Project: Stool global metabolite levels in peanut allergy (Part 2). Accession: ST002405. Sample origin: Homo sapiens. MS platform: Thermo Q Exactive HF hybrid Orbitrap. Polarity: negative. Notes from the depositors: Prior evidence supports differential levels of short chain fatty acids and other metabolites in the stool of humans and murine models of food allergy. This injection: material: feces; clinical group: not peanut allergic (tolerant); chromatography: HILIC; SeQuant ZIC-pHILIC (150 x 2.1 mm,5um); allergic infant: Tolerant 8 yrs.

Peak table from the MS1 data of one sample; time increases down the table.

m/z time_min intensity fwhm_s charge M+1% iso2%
89.0389 0.05 4.0e5 4 - - -
91.0026 0.08 2.9e6 11 - - -
174.9854 0.08 5.2e5 7 - - -
129.0550 0.10 4.1e5 9 1 6 -
130.0864 0.12 4.5e6 7 1 3 -
116.0707 0.12 2.9e6 7 1 2 -
176.0711 0.12 2.2e6 4 1 5 -
102.0551 0.12 6.7e5 5 - - -
176.0348 0.12 6.5e5 11 1 4 -
161.0450 0.12 4.8e5 11 1 4 -
88.0394 0.14 2.7e6 9 1 1 -
101.0598 0.14 1.8e6 9 1 3 -
111.0190 0.14 1.7e6 9 1 1 -
87.0442 0.14 1.7e6 11 1 2 31
84.0081 0.14 1.5e6 8 1 2 -
114.0551 0.14 7.6e5 8 - - -
73.0284 0.14 7.5e5 11 - - -
157.1227 0.14 6.5e5 17 1 7 -
91.0389 0.14 6.0e5 7 - - -
255.2329 0.14 5.9e5 8 1 11 -
143.1070 0.14 5.2e5 22 1 7 -
115.0756 0.14 4.3e5 13 1 2 17
125.0349 0.14 3.7e5 11 - - -
233.1659 0.34 9.5e5 155 - - -
106.0401 0.91 3.5e5 13 1 3 2
93.0335 1.74 3.6e5 158 - - -
146.9651 1.76 6.4e5 141 - - -
91.0210 2.04 4.2e6 101 1 1 2
87.0441 2.04 8.5e5 33 1 2 -
101.0597 2.04 6.3e5 37 1 2 -
73.0284 2.04 4.3e5 38 1 2 -
219.1753 2.22 1.2e6 166 1 10 -
100.9846 2.26 1.1e6 157 - - -
144.9746 2.33 7.0e5 148 - - -
188.9389 2.33 4.7e5 134 - - -
94.9795 2.44 1.6e6 175 - - -
166.0537 2.46 5.6e5 143 1 3 -
465.3049 2.66 1.2e6 10 1 20 2
325.1845 2.79 1.3e6 14 1 10 3
311.1690 2.81 2.9e6 14 1 12 2
283.2645 2.84 2.3e6 14 1 11 -
297.1533 2.84 2.1e6 14 1 12 2
308.1378 2.84 5.4e5 14 2 41 -
255.2332 2.86 7.9e6 15 1 15 1
281.2489 2.86 7.4e6 14 1 16 -
279.2333 2.86 2.8e6 12 1 11 -
267.1515 2.86 1.1e6 13 2 26 -
241.2174 2.89 3.2e6 13 1 9 -
297.2437 2.89 1.3e6 13 1 12 -
315.1274 2.89 8.7e5 12 2 32 -
299.2595 2.91 5.0e6 14 1 12 1
227.2016 2.91 1.9e6 12 1 9 -
295.2280 2.91 1.1e6 12 1 12 -
316.1349 2.91 8.8e5 20 2 25 -
515.2289 2.91 4.1e5 15 1 34 -
257.1760 2.95 1.0e6 13 1 11 -
253.1812 2.95 8.4e5 15 2 23 -
199.1701 2.97 3.5e6 14 1 8 -
311.2230 2.97 8.6e5 17 1 11 -
271.2283 2.97 7.3e5 14 1 12 -
313.2388 2.99 1.8e6 16 1 12 -
239.1654 3.01 2.2e6 19 2 22 -
315.2543 3.01 1.4e6 14 1 14 -
479.3377 3.01 3.7e5 22 1 28 -
240.1731 3.04 8.9e5 17 2 26 -
255.1333 3.04 8.7e5 18 2 30 -
252.1732 3.04 6.9e5 21 2 25 -
275.1943 3.04 5.6e5 19 2 36 -
185.1545 3.04 3.6e5 13 - - -
267.1333 3.04 3.5e5 16 2 22 -
171.1386 3.06 3.6e6 11 1 6 -
295.1558 3.06 1.3e6 14 1 5 -
238.1574 3.06 1.1e6 23 2 24 -
262.1863 3.06 5.3e5 26 2 24 -
523.3639 3.09 3.4e5 29 - - -
179.0908 3.12 2.0e6 13 2 11 -
261.1786 3.12 2.0e6 22 2 22 -
225.1495 3.12 1.4e6 20 2 22 -
157.1229 3.12 1.1e6 12 1 6 -
226.1573 3.12 1.0e6 21 2 19 -
248.1294 3.15 3.6e6 12 1 10 -
156.1150 3.15 1.8e6 12 2 11 -
359.1898 3.15 3.7e5 17 - - -
212.1416 3.18 2.4e6 25 - - -
375.2906 3.18 1.6e6 17 1 23 -
155.1071 3.18 7.4e5 14 2 12 -
283.1462 3.18 7.1e5 27 2 27 -
393.1192 3.18 3.3e5 16 - - -
214.1447 3.20 6.2e6 10 1 7 -
213.1042 3.20 3.9e6 14 2 17 -
275.1490 3.20 1.7e6 18 2 24 -
253.1082 3.20 1.5e6 19 1 9 -
224.1415 3.20 7.5e5 25 2 21 -
260.1706 3.20 7.5e5 34 2 33 -
143.1071 3.23 1.5e6 11 1 6 -
389.2702 3.27 8.2e6 15 1 15 -
329.2335 3.27 5.3e6 13 1 12 -
248.1704 3.27 1.6e6 22 2 24 -
231.0695 3.27 1.3e6 16 2 18 -
210.1134 3.27 1.2e6 13 - - -
237.1494 3.27 3.7e5 28 2 33 -
282.1386 3.27 3.5e5 17 - - -
200.0961 3.27 3.5e5 16 2 30 -
234.1135 3.29 7.8e6 11 1 22 -
247.1627 3.29 5.6e6 19 2 19 -
232.1012 3.29 2.6e6 11 1 5 15
199.0883 3.29 1.3e6 13 2 20 -
425.2911 3.29 4.5e5 25 1 27 -
213.1492 3.29 4.5e5 15 2 23 -
403.2700 3.33 1.8e6 12 1 17 -
312.1450 3.33 8.4e5 12 1 14 -
339.1560 3.33 7.5e5 12 1 16 -
187.0066 3.33 7.2e5 10 - - -
495.3325 3.33 7.2e5 21 1 29 -
212.6431 3.33 6.3e5 22 - - -
423.2751 3.33 4.1e5 29 1 28 -
297.2633 3.33 3.9e5 14 2 35 -
297.1714 3.36 5.4e7 12 2 36 -
391.2858 3.36 3.8e7 14 1 23 2
200.1288 3.36 2.6e7 10 1 7 -
296.1638 3.36 2.3e7 14 2 33 -
595.3505 3.36 8.0e6 12 1 25 7
593.3349 3.36 6.3e6 12 1 27 -
240.0749 3.36 3.3e6 16 2 16 -
224.0616 3.36 2.2e6 12 2 16 -
246.1548 3.36 1.5e6 26 2 29 -
277.1558 3.36 1.1e6 12 1 10 -
379.2126 3.36 7.7e5 10 1 23 -
397.2133 3.36 6.4e5 12 1 24 -
301.1561 3.36 3.9e5 14 - - -
305.1872 3.39 3.2e7 10 1 14 1
255.1238 3.39 1.6e6 14 1 11 -
231.0513 3.39 1.6e6 12 2 19 -
211.1337 3.39 1.5e6 25 2 21 -
234.1546 3.39 1.5e6 18 2 22 -
129.0913 3.39 1.3e6 8 - - -
195.0772 3.39 1.1e6 10 - - -
142.0992 3.39 4.7e5 10 - - -
295.6574 3.39 4.7e5 14 - - -
238.1083 3.39 4.3e5 14 - - -
395.1973 3.39 3.9e5 10 1 22 -
199.0761 3.43 8.8e6 14 1 9 -
233.1468 3.43 2.2e6 16 2 20 -
272.0929 3.43 7.8e5 10 - - -
239.1284 3.43 6.3e5 16 - - -
164.9775 3.43 4.7e5 8 - - -
591.3188 3.43 4.3e5 14 1 46 -
218.0854 3.46 6.6e6 8 1 5 -
243.1713 3.46 4.5e6 10 1 7 -
232.0613 3.46 2.9e6 10 1 6 -
303.1715 3.46 2.8e6 10 1 14 -
220.0976 3.46 2.5e6 8 1 18 -
188.0713 3.46 1.1e6 10 - - -
204.0910 3.46 3.7e5 16 - - -
107.0492 3.50 2.6e7 12 1 4 -
163.1046 3.50 2.2e6 12 2 18 -
199.1335 3.50 5.5e5 18 - - -
263.1399 3.50 5.3e5 14 - - -
314.2085 3.50 4.6e5 12 - - -
467.3011 3.50 4.3e5 22 - - -
182.0453 3.53 5.0e7 10 1 5 -
129.0547 3.53 2.8e7 10 1 2 -
186.1130 3.53 1.2e7 8 1 4 -
220.1388 3.53 5.1e6 8 2 17 -
198.0805 3.53 4.7e6 10 2 12 -
68.9946 3.53 3.5e6 8 - - -
285.1132 3.53 2.7e6 10 1 15 -
198.1258 3.53 2.1e6 8 2 16 -
219.1311 3.53 2.0e6 8 2 18 -
319.1659 3.53 1.9e6 8 1 19 18
112.9633 3.53 1.6e6 4 - - -
241.1441 3.53 1.3e6 8 - - -
327.2174 3.53 1.3e6 16 - - -
273.1706 3.53 1.2e6 10 - - -
163.0396 3.53 1.1e6 8 - - -
269.1758 3.53 9.9e5 25 - - -
232.1389 3.53 9.3e5 20 2 26 -
441.2856 3.53 8.8e5 10 1 28 -
225.1130 3.53 6.5e5 10 - - -
197.0726 3.53 6.0e5 8 - - -
304.1611 3.53 5.9e5 10 2 51 -
138.0553 3.53 5.9e5 10 - - -
210.1256 3.53 5.3e5 24 - - -
176.1125 3.53 4.9e5 12 - - -
175.1047 3.53 4.9e5 8 - - -
405.2643 3.53 4.9e5 16 1 39 -
205.1152 3.53 4.8e5 10 - - -
245.1467 3.53 4.8e5 27 - - -
337.1766 3.53 4.8e5 20 - - -
256.1677 3.53 4.6e5 22 2 43 -
264.1241 3.53 4.6e5 8 - - -
261.1273 3.53 4.5e5 11 - - -
268.1680 3.53 4.5e5 27 - - -
183.1021 3.53 4.3e5 10 - - -
133.0574 3.53 3.6e5 8 - - -
207.1308 3.53 3.6e5 11 - - -
257.1301 3.53 3.5e5 10 - - -
303.2176 3.53 3.4e5 8 - - -
465.2852 3.53 3.3e5 20 - - -
115.0753 3.56 3.4e7 8 1 3 -
